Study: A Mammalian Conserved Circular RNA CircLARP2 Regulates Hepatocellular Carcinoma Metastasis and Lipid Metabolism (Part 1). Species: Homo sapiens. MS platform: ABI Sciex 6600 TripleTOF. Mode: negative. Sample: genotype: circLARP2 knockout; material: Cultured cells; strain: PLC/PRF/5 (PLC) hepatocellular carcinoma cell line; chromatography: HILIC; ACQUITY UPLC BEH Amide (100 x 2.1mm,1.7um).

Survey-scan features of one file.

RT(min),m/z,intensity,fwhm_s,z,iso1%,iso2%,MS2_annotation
0.56,385.254,1.5e4,5,-,-,-,
0.56,221.156,1.3e4,3,-,-,-,
0.56,220.145,1.3e4,3,-,-,-,
0.57,171.139,1.2e4,7,-,-,-,
0.58,816.580,1.3e4,4,-,-,-,C44H83NO10P-
0.58,722.518,1.1e4,3,1,36,-,
0.58,747.516,1.0e4,5,-,-,-,
0.58,844.605,9.8e3,4,-,-,-,
0.59,157.123,1.9e5,4,-,-,-,
0.59,744.556,4.1e4,3,1,39,-,
0.59,716.526,4.0e4,3,1,27,-,
0.59,818.591,3.3e4,3,1,51,-,
0.59,790.559,3.1e4,3,-,-,-,
0.59,742.539,2.7e4,3,1,46,-,PE 36:2; C41H78NO8P [M-H]-
0.59,821.571,1.8e4,5,1,54,-,
0.59,793.537,1.5e4,4,-,-,-,
0.59,714.509,1.1e4,3,1,48,-,
0.63,365.115,2.2e4,3,-,-,-,
0.64,764.551,1.7e4,4,1,49,-,
0.64,761.582,1.2e4,3,-,-,-,
0.65,129.055,2.2e5,4,-,-,-,
0.65,687.545,2.0e4,3,-,-,-,
0.67,61.988,9.7e5,9,-,-,-,
0.68,255.232,3.0e5,6,1,15,2,
0.68,371.059,2.7e5,4,1,17,-,
0.68,283.264,1.5e5,8,1,19,2,
0.68,180.033,5.5e4,6,-,-,-,C5H10NO4S-
0.69,227.200,1.6e4,5,1,13,-,
0.69,564.345,1.6e4,9,1,39,9,
0.69,456.034,1.3e4,5,1,27,7,
0.72,199.169,2.2e4,4,-,-,-,
0.75,171.138,1.9e4,5,1,16,-,
0.77,337.236,9.6e3,9,1,25,-,
0.78,157.122,5.3e5,5,1,6,1,
0.83,355.062,3.8e4,11,1,19,-,
0.84,143.107,1.5e4,11,1,10,-,
0.96,241.074,1.2e4,9,1,14,-,C12H9N4O2-
0.97,293.176,6.6e4,6,1,17,-,
0.97,236.105,2.5e4,6,1,15,2,
0.97,221.154,1.0e4,6,1,15,-,
1.05,116.928,1.2e4,45,-,-,-,
1.12,80.916,2.9e5,17,-,-,-,
1.12,78.918,2.8e5,17,-,-,-,
1.15,353.048,8.4e5,41,1,16,-,
1.15,454.957,1.5e4,20,1,22,104,
1.18,355.050,3.9e4,26,-,-,-,
1.26,101.060,2.3e4,13,1,6,-,
1.27,130.059,3.8e4,40,1,17,-,
1.29,129.055,7.7e5,39,-,-,-,
1.33,281.100,2.7e4,39,-,-,-,
1.40,111.020,2.3e4,8,1,5,-,
1.49,355.049,3.7e4,23,-,-,-,
1.50,729.088,1.2e4,33,-,-,-,
1.51,116.928,1.0e4,39,-,-,-,
1.52,438.025,1.2e4,24,-,-,-,
1.62,375.030,2.6e4,31,1,21,8,
1.66,134.046,1.9e4,11,-,-,-,
1.69,115.040,7.5e4,41,-,-,-,
1.82,150.056,1.9e4,29,-,-,-,
1.87,168.066,3.1e4,30,-,-,-,
1.92,242.176,2.0e4,11,1,14,2,
2.04,158.061,2.7e4,58,-,-,-,
2.07,744.556,1.2e4,21,-,-,-,
2.09,121.029,3.6e4,17,1,8,-,
2.17,287.140,3.5e4,16,1,14,-,
2.18,365.117,5.3e4,14,1,16,-,
2.22,418.069,1.4e4,11,1,19,7,
2.22,289.101,1.2e4,11,-,-,-,C15H17N2O2S-
2.23,192.048,5.2e4,11,1,10,-,C10H10NOS-
2.23,333.091,1.2e4,14,1,18,8,Penicillin G; C16H18N2O4S [M-H]-
2.36,746.517,4.0e4,6,1,42,-,
2.37,748.531,1.5e4,7,1,39,26,
2.38,770.573,3.0e4,4,1,44,-,
2.38,844.609,2.7e4,4,1,42,17,
2.38,722.515,1.5e4,6,1,45,21,C41H74NO7P [M-H]-
2.41,744.555,9.6e4,5,1,38,-,
2.41,818.592,7.4e4,5,1,42,11,
2.41,742.540,3.9e4,8,1,41,-,
2.41,816.579,2.4e4,5,1,47,-,C44H83NO10P-
2.41,764.530,1.3e4,7,1,43,-,
2.41,788.531,1.0e4,6,1,46,-,
2.42,766.538,1.0e4,9,1,49,-,
2.43,716.525,7.4e4,5,1,36,8,
2.43,790.561,6.4e4,5,1,37,12,
2.43,762.513,9.9e3,4,1,48,-,
2.46,714.510,1.3e4,7,1,41,-,
2.48,165.055,1.5e4,23,-,-,-,
2.55,418.069,2.4e4,8,1,16,5,
2.56,192.049,6.6e4,8,1,9,4,C10H10NOS-
2.56,289.101,1.6e4,8,1,19,7,C15H17N2O2S-
2.59,333.092,1.3e4,8,1,21,-,Penicillin G; C16H18N2O4S [M-H]-
2.60,134.047,5.6e4,16,-,-,-,Adenine; C5H5N5 [M-H]-
2.60,577.162,1.5e4,5,1,25,10,
2.65,243.062,1.2e5,9,1,8,1,
2.68,60.017,1.9e4,96,-,-,-,
2.71,279.038,1.9e5,6,1,7,29,
2.72,134.894,2.2e4,44,-,-,-,
2.76,266.088,1.3e4,9,-,-,-,
2.78,236.092,3.2e4,9,-,-,-,
2.78,540.175,1.6e4,7,-,-,-,
2.79,541.172,6.8e4,8,1,28,6,
2.80,302.065,8.9e5,9,1,9,26,
2.81,305.062,2.7e4,6,1,12,-,
2.84,396.133,3.1e4,9,1,18,-,
2.85,251.096,1.0e4,6,1,14,-,
2.87,202.108,2.4e4,18,1,14,-,
2.87,498.286,1.1e4,7,1,36,-,
2.88,225.023,1.1e4,7,-,-,-,
2.90,737.537,2.7e4,5,1,57,48,
2.90,509.290,1.6e4,5,-,-,-,
2.91,687.542,7.1e4,4,1,40,8,
2.91,685.530,1.3e4,4,1,50,-,
2.92,345.147,1.0e4,5,1,13,-,
2.93,659.514,1.3e4,3,1,42,12,
2.95,307.111,2.2e4,13,-,-,-,
2.97,234.063,4.1e4,7,1,10,-,C9H8N5O3-
2.98,114.030,1.7e4,6,1,4,-,
2.99,157.036,1.1e5,6,1,4,1,Allantoin; C4H6N4O3 [M-H]-
3.00,204.066,3.4e4,17,1,11,-,
3.05,162.041,3.7e4,14,-,-,-,
3.07,236.080,2.1e4,5,-,-,-,
3.09,506.324,4.9e4,3,1,24,16,
3.09,556.316,4.1e4,3,1,25,36,
3.12,436.283,2.8e4,4,1,19,4,
3.13,307.111,8.2e4,5,-,-,-,
3.13,480.306,4.8e4,4,1,19,3,
3.13,530.300,3.4e4,4,1,23,32,
3.15,528.286,1.0e4,4,1,26,-,
3.17,524.277,1.8e4,4,1,26,15,
3.21,386.211,3.1e4,4,1,17,-,
3.22,321.093,3.0e4,4,1,14,7,
3.22,478.293,2.5e4,9,1,22,-,
3.22,296.100,2.0e4,6,-,-,-,
3.23,236.091,9.0e4,5,1,10,1,N-lactoyl-phenylalanine; C12H15NO4 [M-H]-
3.24,139.984,3.7e4,10,1,4,9,
3.27,885.548,3.3e5,4,1,39,20,
3.27,883.533,2.1e5,4,1,49,-,
3.27,909.549,1.2e4,3,1,43,-,
3.28,881.520,1.0e4,3,1,52,-,
3.29,151.026,1.7e4,5,1,6,-,
3.31,857.519,5.5e4,3,1,46,-,
3.32,859.534,4.8e4,4,1,41,-,
3.33,861.551,1.2e5,3,1,37,10,
3.35,833.519,4.6e4,4,1,47,-,
3.35,398.266,3.0e4,3,1,20,-,
3.35,835.532,2.0e4,4,1,42,12,
3.37,206.082,9.6e3,5,-,-,-,N-acetylphenylalanine; C11H13NO3 [M-H]-
3.38,202.108,9.3e4,4,1,7,1,
3.39,275.102,6.1e4,4,1,11,-,
3.40,227.013,4.2e4,5,1,8,-,C8H7N2O4S-
3.49,245.093,2.7e5,3,1,12,1,N-Acetyltryptophan; C13H14N2O3 [M-H]-
3.49,203.082,1.2e4,3,1,11,-,
3.50,268.075,3.8e4,6,-,-,-,
3.50,411.106,2.2e4,4,-,-,-,
3.53,489.232,1.2e4,3,1,36,-,
3.58,267.073,4.8e5,11,1,8,-,
3.58,220.064,4.0e4,4,1,11,5,
3.58,303.048,1.2e4,12,-,-,-,
3.60,448.304,1.3e4,4,1,48,-,
3.65,457.120,1.3e4,4,1,22,6,
3.67,370.095,2.8e4,5,-,-,-,
3.68,371.093,1.9e5,4,1,17,3,
3.68,181.050,1.6e5,4,-,-,-,
3.68,163.038,1.8e4,4,1,8,-,
3.68,135.044,1.3e4,4,1,9,-,
3.68,405.063,1.1e4,3,1,22,-,
3.68,457.115,1.0e4,6,1,28,8,
3.69,188.092,1.6e4,4,1,8,-,
3.72,564.249,3.2e4,4,1,24,8,
3.74,190.053,1.8e4,4,1,9,-,
3.74,419.231,1.4e4,4,1,24,-,
3.75,330.149,1.9e5,5,1,12,-,
3.76,166.018,1.2e4,4,-,-,-,
3.76,296.160,1.1e4,6,1,17,-,
3.77,252.087,6.1e5,5,1,10,1,
3.79,222.076,8.0e5,4,1,9,2,
3.79,180.067,8.5e4,4,-,-,-,
3.79,241.117,2.9e4,4,1,14,-,C11H17N2O4-
3.79,178.087,2.0e4,3,-,-,-,
3.80,185.057,6.4e4,3,-,-,-,C7H9N2O4-
3.80,231.044,4.3e4,3,-,-,-,C8H11N2O4S-
3.80,197.056,1.9e4,3,1,12,-,
3.80,130.888,1.2e4,4,-,-,-,
3.80,123.055,1.1e4,3,-,-,-,
3.82,249.077,3.1e4,3,-,-,-,
3.82,136.892,1.2e4,5,-,-,-,
3.82,259.130,1.0e4,5,-,-,-,
3.82,247.074,9.3e3,3,-,-,-,
3.83,134.893,3.6e4,4,-,-,-,
3.83,136.890,1.2e4,5,-,-,-,
3.83,61.988,9.7e3,6,-,-,-,
3.86,187.041,8.9e5,7,1,6,-,
3.86,189.034,8.1e4,5,1,11,-,
3.86,155.046,6.1e4,5,1,8,1,
3.86,401.058,1.6e4,3,-,-,-,C12H18N4NaO6S2-
3.86,143.045,1.5e4,5,-,-,-,
3.87,89.023,1.5e6,5,1,3,1,C3H5O3-
3.87,186.045,1.9e5,7,-,-,-,
3.87,197.806,2.5e4,7,-,-,-,
3.87,221.011,2.0e4,5,-,-,-,
3.87,143.048,1.3e4,4,-,-,-,
3.87,199.804,1.2e4,4,-,-,-,
3.87,397.072,9.6e3,4,1,22,13,
3.89,160.061,2.3e4,4,1,6,-,C6H10NO4-
3.89,195.809,2.2e4,7,-,-,-,
3.92,111.019,1.8e4,4,1,8,-,
3.92,155.011,1.5e4,5,1,8,-,
3.94,249.077,3.2e4,7,1,8,-,
3.94,522.282,1.1e4,4,1,32,-,LPS 18:1; C24H46NO9P [M-H]-
3.95,249.080,3.1e4,5,-,-,-,
3.98,621.305,1.3e4,4,-,-,-,
3.98,233.059,1.1e4,3,-,-,-,C8H13N2O4S-
4.02,619.287,1.2e4,3,1,28,-,C29H48O12P-
4.03,599.319,6.7e4,3,1,20,5,
4.03,201.037,1.8e4,3,1,6,-,
4.03,220.064,1.4e4,5,1,13,-,
4.03,359.032,1.2e4,3,-,-,-,
4.03,348.050,1.1e4,4,1,17,-,
4.04,217.011,1.0e5,4,1,5,6,
4.04,231.043,1.5e4,5,1,11,-,C8H11N2O4S-
4.04,185.056,1.1e4,5,-,-,-,C7H9N2O4-
4.05,597.302,3.3e4,3,1,28,-,
4.08,187.001,3.4e4,7,1,7,8,
4.09,382.954,1.0e4,11,1,9,28,
4.13,292.058,3.2e4,4,1,14,-,
4.14,164.071,4.6e5,5,1,7,1,
4.14,262.048,1.3e5,6,1,11,8,
4.14,367.106,6.2e4,4,1,21,10,
4.14,147.045,4.0e4,5,1,10,-,
4.14,385.159,1.2e4,4,1,23,-,
4.15,203.083,1.1e5,5,1,11,-,
4.15,458.001,2.3e4,7,-,-,-,
4.15,406.114,1.3e4,3,1,22,9,
4.15,360.025,1.2e4,7,1,17,22,
4.16,241.038,6.2e4,5,1,12,6,
4.16,339.015,3.3e4,6,1,15,17,
4.16,301.059,2.5e4,5,1,20,10,
4.16,436.991,1.1e4,6,1,19,35,
4.16,140.035,9.8e3,5,1,15,-,C6H6NO3-
4.17,339.012,3.6e4,6,1,13,15,
4.17,220.082,2.0e4,7,1,11,-,
4.17,555.980,1.6e4,7,1,22,37,
4.20,333.121,3.8e4,5,1,18,-,
4.23,228.064,3.7e5,9,1,9,7,
4.23,424.017,1.2e5,7,1,13,23,
4.23,521.995,8.5e4,7,1,15,31,
4.23,619.972,4.1e4,7,-,-,-,
4.23,495.090,2.1e4,5,-,-,-,
4.23,593.067,1.8e4,6,1,24,-,
4.23,691.044,1.2e4,6,1,27,45,
4.23,190.071,1.2e4,6,-,-,-,
4.23,789.019,9.4e3,6,1,32,-,
4.24,326.040,4.9e4,8,-,-,-,
4.24,717.954,3.7e4,4,1,23,47,
4.24,815.927,2.3e4,7,1,27,71,
4.25,450.920,2.7e5,7,1,9,25,
4.25,548.898,1.0e5,7,1,14,37,
4.25,646.876,9.2e4,7,1,16,50,
4.25,744.854,5.2e4,7,1,21,58,
4.25,842.832,2.9e4,7,1,25,72,
4.25,621.973,1.8e4,7,1,17,23,
4.25,913.904,1.4e4,7,1,27,66,
4.25,1038.788,1.1e4,6,-,-,-,
4.25,454.920,9.3e3,7,1,10,-,
4.26,352.943,5.9e5,7,1,7,19,
4.26,254.967,2.3e5,9,1,6,16,
4.26,717.947,3.6e4,7,1,23,-,
4.26,650.875,9.5e3,7,1,17,-,
4.27,156.990,1.2e6,9,1,3,5,
4.27,940.809,1.5e4,7,1,34,83,
4.35,203.081,1.0e4,11,-,-,-,
4.36,299.137,2.6e5,5,1,10,-,
4.36,333.122,3.8e4,6,1,15,10,
4.36,637.238,1.3e4,4,1,23,26,
4.38,258.074,3.8e4,5,1,11,10,
4.38,283.163,3.4e4,7,1,13,-,
4.39,161.045,9.7e3,6,1,10,-,C6H9O5-
4.40,179.055,1.2e5,7,1,9,-,
4.40,310.148,2.8e4,6,-,-,-,
4.40,269.085,1.2e4,7,1,11,-,C9H17O9-
4.42,130.086,1.4e6,7,1,5,1,
4.42,351.176,1.5e5,6,1,16,-,
4.42,220.082,8.0e4,6,1,7,3,
4.42,89.025,4.2e4,10,1,3,-,
4.43,119.034,1.4e4,7,1,11,-,
4.44,310.113,2.3e4,14,1,19,-,
4.44,215.032,1.4e4,4,-,-,-,
4.44,385.163,1.1e4,3,-,-,-,
4.48,146.045,1.3e5,6,1,8,-,C5H8NO4-
4.49,256.059,1.7e5,14,1,8,27,
4.49,367.135,4.6e4,5,-,-,-,
4.49,408.130,3.1e4,7,1,18,6,
4.51,439.191,4.5e4,8,-,-,-,
4.51,449.157,3.2e4,7,1,19,-,
4.51,88.040,2.3e4,9,1,3,-,
4.51,403.111,1.2e4,7,1,20,-,
4.52,437.212,2.1e4,6,1,22,-,C18H33N2O10-
4.52,146.080,1.5e4,10,-,-,-,
4.52,387.140,1.1e4,4,1,23,-,
4.52,475.172,9.9e3,5,1,24,14,
4.53,218.103,1.3e6,8,1,5,-,
4.53,199.037,1.6e4,8,-,-,-,C5H12O6P-
4.53,459.192,1.1e4,5,1,22,-,C18H32N2NaO10-
4.60,160.061,1.3e5,5,1,6,1,
4.60,369.134,7.2e4,8,1,13,-,
4.60,116.035,1.6e4,5,1,5,-,
4.61,148.043,9.0e4,9,1,9,-,
4.61,335.051,1.8e4,5,-,-,-,
4.64,319.077,1.1e4,7,1,13,-,
4.70,61.988,1.5e4,12,-,-,-,
4.74,128.035,2.0e5,6,1,5,1,
4.74,381.151,7.1e4,6,-,-,-,
4.74,343.111,5.1e4,3,1,13,-,
4.74,331.095,2.4e4,3,-,-,-,
4.74,179.057,1.5e4,3,-,-,-,
4.75,359.086,1.6e5,3,1,11,7,
4.75,347.068,1.1e5,3,1,5,10,
4.75,329.111,2.7e4,2,-,-,-,
4.75,335.049,1.6e4,3,1,13,-,
4.75,242.064,1.4e4,3,1,10,-,
4.75,217.003,1.1e4,20,-,-,-,
4.76,160.061,8.4e4,3,-,-,-,
4.76,60.017,2.4e4,67,-,-,-,
4.77,258.038,6.5e4,4,1,8,-,
4.77,246.020,1.7e4,5,1,9,-,
4.77,453.992,1.0e4,5,1,14,26,
4.83,882.767,9.5e3,5,1,18,61,
4.84,156.990,1.2e6,9,1,4,6,
4.84,352.944,6.6e5,7,1,7,19,
4.84,450.920,3.1e5,7,1,11,25,
4.84,254.967,2.4e5,8,1,7,16,
4.84,548.898,1.3e5,7,1,10,32,
4.84,646.877,1.2e5,6,1,15,39,
4.84,744.852,6.5e4,7,1,19,54,
4.84,842.830,3.7e4,6,1,26,70,
4.84,940.807,1.8e4,7,1,29,76,
4.84,356.945,1.3e4,7,-,-,-,
4.85,650.874,1.3e4,6,1,15,-,
4.85,454.917,1.0e4,8,-,-,-,
4.85,1038.789,9.8e3,6,-,-,-,
4.87,511.953,4.9e4,5,1,20,35,
4.87,609.930,3.3e4,5,-,-,-,
4.87,703.933,2.3e4,5,1,17,42,
4.87,707.911,2.0e4,5,1,29,51,
4.87,611.928,1.2e4,4,1,27,20,
4.88,218.022,1.2e5,5,1,8,7,
4.88,410.001,6.6e4,5,1,13,25,
4.88,413.976,6.6e4,5,1,13,23,
4.88,315.998,6.5e4,5,-,-,-,
4.88,511.950,4.3e4,7,1,22,39,
4.88,507.977,4.3e4,5,1,15,30,
4.88,312.023,2.9e4,5,1,12,15,
4.88,605.956,2.1e4,5,1,19,45,
4.88,801.909,1.1e4,5,-,-,-,
4.88,317.999,1.1e4,5,-,-,-,
4.89,214.049,1.9e5,5,1,7,7,
4.89,180.066,1.7e5,6,-,-,-,
4.89,278.043,8.5e4,5,1,14,9,
4.89,271.105,3.9e4,4,-,-,-,
4.89,335.100,2.2e4,5,-,-,-,
4.89,376.021,1.0e4,5,-,-,-,
4.90,116.071,2.0e5,7,1,5,1,
4.90,181.071,9.4e4,13,1,8,2,
4.90,397.998,1.7e4,5,-,-,-,
4.90,163.040,1.3e4,6,-,-,-,
4.91,336.969,1.5e5,3,1,7,13,
4.91,434.948,7.4e4,3,-,-,-,
4.91,394.029,3.0e4,4,-,-,-,
4.91,532.923,2.5e4,3,1,18,-,
4.91,630.904,2.1e4,4,1,20,-,
4.91,492.004,1.9e4,3,1,16,-,
4.91,495.978,1.9e4,3,-,-,-,
4.91,398.003,1.9e4,6,-,-,-,
4.91,436.946,1.5e4,4,-,-,-,
4.91,728.880,1.3e4,3,1,17,43,
4.91,589.985,1.1e4,3,-,-,-,
4.93,198.074,1.8e5,4,1,8,1,
4.93,238.992,1.2e5,4,1,5,9,
4.93,300.025,4.0e4,4,1,12,-,
4.93,378.053,3.0e4,3,-,-,-,
4.93,516.951,2.7e4,3,1,17,25,
4.93,382.025,2.3e4,5,1,14,-,
4.93,255.134,2.3e4,4,-,-,-,
4.93,614.925,2.1e4,5,-,-,-,
4.93,476.030,2.0e4,2,-,-,-,
4.93,577.984,1.0e4,3,-,-,-,
4.94,320.994,2.1e5,4,1,8,7,
4.94,418.972,9.0e4,3,-,-,-,
4.94,500.976,5.0e4,3,1,12,15,
4.94,262.069,4.1e4,5,-,-,-,
4.94,598.955,3.5e4,3,-,-,-,
4.94,680.959,2.9e4,3,-,-,-,
4.94,382.030,2.8e4,4,1,12,-,
4.94,460.057,2.5e4,3,-,-,-,
4.94,202.047,1.7e4,5,1,16,-,
4.94,480.003,1.5e4,3,1,18,-,
4.94,778.934,1.4e4,3,-,-,-,
4.94,640.039,1.1e4,3,-,-,-,
4.94,420.973,1.1e4,4,-,-,-,
4.94,562.010,1.0e4,3,-,-,-,
